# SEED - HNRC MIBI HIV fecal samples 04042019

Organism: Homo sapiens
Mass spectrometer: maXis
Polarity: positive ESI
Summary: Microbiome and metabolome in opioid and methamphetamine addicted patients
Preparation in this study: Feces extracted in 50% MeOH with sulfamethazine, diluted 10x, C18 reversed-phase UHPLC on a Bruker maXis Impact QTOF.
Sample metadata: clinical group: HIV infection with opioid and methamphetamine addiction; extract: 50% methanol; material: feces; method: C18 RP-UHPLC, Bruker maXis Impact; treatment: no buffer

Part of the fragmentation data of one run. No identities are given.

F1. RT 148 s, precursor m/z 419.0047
419.0057   0.22; 240.9836   0.19; 238.9848   0.28;
221.0192   0.34; 189.0895   1.00; 136.0741   0.14;
129.1033   0.12; 121.0053   0.07; 118.0871   0.29;
84.0830   0.11

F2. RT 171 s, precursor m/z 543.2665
510.1969   0.12; 439.1590   0.23; 336.2037   0.22;
324.1325   0.09; 280.1385   0.22; 279.1349   1.00;
237.1364   0.06; 195.0889   0.17; 110.0726   0.39;
70.0666   0.22

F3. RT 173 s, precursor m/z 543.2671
510.1954   0.16; 439.1593   0.30; 403.0962   0.37;
336.2046   0.25; 324.1328   0.12; 280.1374   0.18;
279.1353   1.00; 195.0899   0.15; 129.1032   0.13;
110.0724   0.34

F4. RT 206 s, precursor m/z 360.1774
360.1733   0.39; 341.1237   0.34; 331.1732   0.39;
305.1591   0.58; 303.1429   0.44; 269.1349   0.36;
202.1051   0.41; 199.1792   0.56; 135.0906   0.36;
86.0978   1.00

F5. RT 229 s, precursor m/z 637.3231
637.3237   0.37; 634.3416   0.04; 633.8382   0.07;
513.2398   0.04; 512.2396   0.13; 470.2626   0.06;
469.2574   0.17; 345.1780   0.21; 344.1743   1.00;
343.1660   0.38

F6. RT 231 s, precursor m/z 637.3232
637.3235   0.17; 635.3450   0.11; 634.8422   0.28;
634.3408   0.87; 633.8376   1.00; 469.2602   0.09;
345.1792   0.11; 344.1729   0.38; 343.1690   0.12;
120.0838   0.08

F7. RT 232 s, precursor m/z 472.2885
470.2659   0.47; 346.1861   0.25; 345.1827   1.00;
344.1757   0.06; 285.1598   0.07; 180.1023   0.07;
166.0887   0.22; 133.0870   0.11; 126.0931   0.08;
89.0607   0.09

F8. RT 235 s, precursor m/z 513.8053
494.2927   0.24; 477.2495   0.18; 396.3278   0.22;
229.1554   0.15; 221.1394   0.16; 177.1139   0.39;
166.0905   0.13; 144.0785   0.15; 133.0871   1.00;
89.0611   0.67

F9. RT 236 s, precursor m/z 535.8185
516.2773   0.12; 221.1384   0.16; 177.1134   0.58;
166.0911   0.18; 155.0999   0.10; 144.0782   0.22;
133.0868   1.00; 124.0816   0.13; 102.0689   0.15;
89.0608   0.64

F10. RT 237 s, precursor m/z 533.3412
516.2747   0.11; 221.1396   0.17; 177.1135   0.57;
166.0922   0.12; 155.1004   0.10; 144.0788   0.22;
133.0870   1.00; 124.0822   0.09; 102.0691   0.10;
89.0610   0.61

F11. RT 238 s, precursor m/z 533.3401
516.2763   0.14; 177.1144   0.48; 166.0897   0.11;
155.0992   0.11; 144.0765   0.18; 136.0759   0.09;
133.0869   1.00; 129.1016   0.18; 89.0599   0.35;
86.0993   0.09

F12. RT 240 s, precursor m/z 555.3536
221.1413   0.15; 210.1180   0.06; 177.1139   0.63;
166.0905   0.20; 144.0782   0.33; 133.0871   1.00;
124.0830   0.14; 102.0684   0.12; 89.0615   0.69;
80.0565   0.07

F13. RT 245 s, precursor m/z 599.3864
597.3590   0.33; 596.3562   0.93; 473.2777   0.03;
472.2753   0.22; 471.2724   1.00; 470.2691   0.30;
347.1905   0.06; 346.1878   0.43; 345.1847   0.33;
166.0892   0.04

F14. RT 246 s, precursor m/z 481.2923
385.2476   0.52; 375.2633   0.52; 369.2165   0.43;
327.2049   0.50; 315.2406   1.00; 309.1944   0.64;
243.1450   0.53; 187.1541   0.60; 159.1221   0.47;
145.1059   0.47

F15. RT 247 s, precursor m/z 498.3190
403.2601   0.40; 387.2282   0.41; 375.2626   0.59;
369.2177   0.36; 327.2039   0.33; 315.2418   1.00;
309.1919   0.36; 303.1684   0.36; 243.1447   0.33;
187.1543   0.37

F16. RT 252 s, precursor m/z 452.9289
450.2979   0.05; 433.3436   0.10; 432.3383   1.00;
431.3407   0.10; 180.1036   0.18; 177.1158   0.05;
161.1328   0.05; 133.0872   0.07; 129.0755   0.05;
128.0721   0.09

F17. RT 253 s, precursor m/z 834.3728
832.3552   0.02; 532.1991   0.02; 531.1979   0.07;
530.1964   0.19; 405.1099   0.02; 306.1900   0.02;
305.1868   0.12; 181.1070   0.12; 180.1033   1.00;
126.0933   0.02

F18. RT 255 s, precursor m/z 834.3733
532.1910   0.02; 531.1995   0.07; 530.1965   0.20;
405.1124   0.01; 306.1902   0.02; 305.1868   0.12;
182.1092   0.01; 181.1068   0.11; 180.1034   1.00;
126.0945   0.01

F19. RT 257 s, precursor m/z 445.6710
432.3393   0.02; 431.3374   0.17; 430.3329   1.00;
273.2240   0.04; 255.2140   0.04; 161.1346   0.02;
156.1044   0.01; 128.0725   0.14; 100.0763   0.01

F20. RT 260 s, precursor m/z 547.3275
547.3278   0.56; 424.2539   0.06; 423.2490   0.28;
422.2447   0.66; 299.1735   0.24; 298.1689   1.00;
297.1619   0.26; 273.1561   0.05; 272.1537   0.29;
271.1453   0.07

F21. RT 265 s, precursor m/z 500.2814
500.2802   1.00; 497.3124   0.02; 451.2072   0.01;
382.3394   0.04; 381.3357   0.27; 380.3330   0.74;
355.0973   0.01; 255.2143   0.01; 120.0838   0.01

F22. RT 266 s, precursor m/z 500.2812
500.2802   1.00; 467.2102   0.03; 399.3438   0.02;
382.3468   0.04; 381.3369   0.26; 380.3320   0.92;
363.1548   0.03; 345.1449   0.03; 161.1361   0.02;
120.0826   0.03

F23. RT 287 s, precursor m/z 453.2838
453.2836   1.00; 393.2535   0.06; 351.2513   0.12;
272.1244   0.05; 201.1650   0.05; 161.1354   0.06;
145.1016   0.04; 119.0860   0.05

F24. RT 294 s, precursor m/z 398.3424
398.3425   1.00; 98.0977   0.01

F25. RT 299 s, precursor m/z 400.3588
400.3571   1.00; 398.3430   0.35; 169.1096   0.03;
109.1032   0.03; 95.0883   0.03

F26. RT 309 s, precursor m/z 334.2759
334.2734   1.00; 119.0873   0.05; 80.0512   0.11;
69.0721   0.05

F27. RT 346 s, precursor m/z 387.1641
342.1379   0.04; 341.1295   0.14; 323.1198   0.19;
305.1095   0.24; 261.1753   0.05; 192.8803   0.05;
172.9450   0.17; 154.9341   0.39; 138.9188   0.06;
136.9233   1.00

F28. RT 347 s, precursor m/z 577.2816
329.1400   0.02; 314.1375   0.01; 313.1253   0.05;
312.1313   0.14; 311.1277   1.00; 291.1402   0.01;
144.9356   0.01; 142.9403   0.26

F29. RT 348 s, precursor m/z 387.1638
341.1327   0.16; 323.1214   0.21; 306.1111   0.05;
305.1100   0.21; 192.8804   0.05; 190.9573   0.04;
172.9439   0.17; 154.9336   0.49; 138.9201   0.04;
136.9230   1.00

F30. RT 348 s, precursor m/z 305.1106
302.3052   0.04; 285.3006   0.04; 243.1609   0.05;
225.1484   0.04; 172.9445   0.18; 154.9335   0.41;
138.9185   0.08; 136.9227   1.00; 105.0705   0.04;
81.0338   0.04

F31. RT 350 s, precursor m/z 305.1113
261.1763   0.03; 190.9545   0.08; 172.9443   0.12;
154.9334   0.35; 138.9189   0.06; 136.9232   1.00

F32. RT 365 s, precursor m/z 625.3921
625.3918   0.55; 623.0322   0.24; 622.0289   1.00;
558.0176   0.04; 541.0095   0.02; 540.0052   0.14;
477.9899   0.04; 475.9956   0.03; 455.9868   0.02;
393.9696   0.03

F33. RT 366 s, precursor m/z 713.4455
713.4446   1.00; 133.0876   0.01

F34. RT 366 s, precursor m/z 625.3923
625.3925   0.50; 623.0316   0.27; 622.0290   1.00;
558.0168   0.04; 541.0110   0.03; 540.0068   0.12;
477.9903   0.05; 475.9965   0.02; 455.9904   0.03;
393.9721   0.03

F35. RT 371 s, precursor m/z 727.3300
727.3303   1.00; 627.3985   0.03; 626.3970   0.02;
625.3925   0.02; 607.3824   0.01

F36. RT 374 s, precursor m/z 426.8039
329.1840   0.16; 328.1808   0.93; 311.1737   0.18;
310.1700   0.94; 302.2010   0.44; 285.1945   0.16;
284.1906   1.00; 266.1804   0.91; 241.1489   0.18;
90.0561   0.44

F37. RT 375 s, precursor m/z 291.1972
285.1944   0.17; 284.1899   1.00; 267.1830   0.14;
266.1813   0.84; 261.1768   0.08; 259.1598   0.18;
241.1490   0.36; 223.1399   0.34; 217.0485   0.15;
128.0031   0.11

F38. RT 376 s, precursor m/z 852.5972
758.4734   0.07; 757.4706   0.17; 583.3890   0.04;
582.3875   0.22; 581.3837   0.64; 537.3950   0.04;
399.2178   0.06; 328.1814   0.14; 316.1875   1.00;
310.1709   0.10

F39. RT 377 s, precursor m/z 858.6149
759.4738   0.02; 758.4736   0.08; 757.4702   0.02;
587.4001   0.02; 318.1927   0.02; 317.1910   0.16;
316.1876   1.00

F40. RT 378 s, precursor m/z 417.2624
417.2611   1.00; 400.2549   0.01; 358.2453   0.01;
357.2394   0.04; 349.2379   0.02; 339.2296   0.03;
316.2348   0.04; 315.2296   0.21; 125.0224   0.03;
113.0628   0.01

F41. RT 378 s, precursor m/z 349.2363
349.2347   1.00; 347.2225   0.10; 284.1901   0.05;
266.1797   0.05; 183.1007   0.03; 102.9687   0.03

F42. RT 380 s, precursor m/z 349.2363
349.2347   1.00; 347.2221   0.18; 154.9462   0.04;
153.0944   0.05; 145.1000   0.04; 98.9762   0.11

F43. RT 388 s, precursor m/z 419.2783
419.2766   1.00; 417.2624   0.13; 360.2564   0.06;
359.2593   0.18; 341.2620   0.05; 315.2308   0.04;
295.0945   0.03; 277.0897   0.04

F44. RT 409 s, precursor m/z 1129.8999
361.3017   0.04; 360.2992   0.27; 359.2958   1.00;
342.2890   0.04; 341.2856   0.15; 323.2752   0.05;
263.2022   0.03; 195.1396   0.03; 163.1499   0.03;
149.1339   0.03

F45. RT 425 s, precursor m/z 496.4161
496.4167   1.00; 494.3173   0.16; 493.3131   0.33;
411.2259   0.02; 173.0190   0.04; 156.0176   0.03;
155.0120   0.14; 98.9841   0.07

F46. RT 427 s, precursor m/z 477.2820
477.2843   1.00; 417.2419   0.04; 149.0942   0.06;
148.1159   0.05

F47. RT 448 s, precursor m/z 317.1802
317.1795   1.00; 279.1311   0.03; 153.0223   0.06;
139.0078   0.03; 110.9768   0.09

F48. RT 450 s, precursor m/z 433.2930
433.2920   1.00; 337.1976   0.05; 331.2644   0.05;
317.1777   0.11; 151.0773   0.06

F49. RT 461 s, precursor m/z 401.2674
401.2675   1.00; 113.0608   0.06

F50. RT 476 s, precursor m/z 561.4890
561.4869   1.00; 544.4791   0.16; 543.4812   0.35;
405.3706   0.12; 391.3613   0.13; 279.2327   0.30;
123.1175   0.18; 109.1021   0.29; 95.0873   0.17;
81.0716   0.14

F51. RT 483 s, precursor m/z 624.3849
622.0291   1.00; 558.0186   0.04; 541.0065   0.01;
540.0071   0.11; 477.9916   0.04; 475.9974   0.03;
455.9907   0.03; 415.9741   0.02; 413.9813   0.02;
393.9730   0.02

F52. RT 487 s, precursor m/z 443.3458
443.3454   1.00; 175.1476   0.02

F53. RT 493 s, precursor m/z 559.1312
559.1312   1.00; 358.0732   0.05; 357.0680   0.13;
356.0760   0.04; 301.0599   0.07; 287.0131   0.06;
283.0515   0.06; 225.0436   0.04; 224.0669   0.05;
223.0635   0.07

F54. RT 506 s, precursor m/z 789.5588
789.5621   1.00; 787.5485   0.97; 771.5626   0.03;
415.2919   0.02; 398.2765   0.03; 397.2711   0.06;
396.2685   0.02; 395.2532   0.08; 133.0833   0.03;
117.0929   0.02

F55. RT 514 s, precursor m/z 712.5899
710.5679   0.06; 696.5865   0.16; 695.5820   0.40;
694.5752   1.00; 693.5629   0.16; 692.5660   0.30;
337.2372   0.07; 256.2182   0.05; 255.2141   0.11;
128.0721   0.06

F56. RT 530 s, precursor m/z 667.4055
653.5750   0.07; 652.5657   0.12; 648.5469   0.05;
525.5049   0.30; 524.5057   1.00; 523.4971   0.25;
522.4847   0.06; 506.4946   0.06; 336.3302   0.06;
312.2983   0.11

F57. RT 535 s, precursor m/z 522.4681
522.4678   1.00; 520.5178   0.05; 506.4722   0.05;
505.4584   0.37; 504.4581   0.85; 350.3800   0.05

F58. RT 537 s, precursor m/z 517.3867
517.3876   1.00; 501.5198   0.07; 47.9481   0.04

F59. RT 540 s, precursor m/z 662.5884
662.5870   1.00; 660.5714   0.12; 660.4421   0.01;
524.5106   0.02; 523.4897   0.05; 522.4896   0.09;
495.3000   0.01; 382.3521   0.02; 381.3396   0.02;
380.3352   0.02

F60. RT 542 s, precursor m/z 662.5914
662.5864   1.00; 660.5695   0.11; 659.0975   0.01;
524.5079   0.02; 523.5012   0.01; 522.4907   0.06;
414.3070   0.01; 382.3403   0.03; 381.3438   0.01;
380.3330   0.04
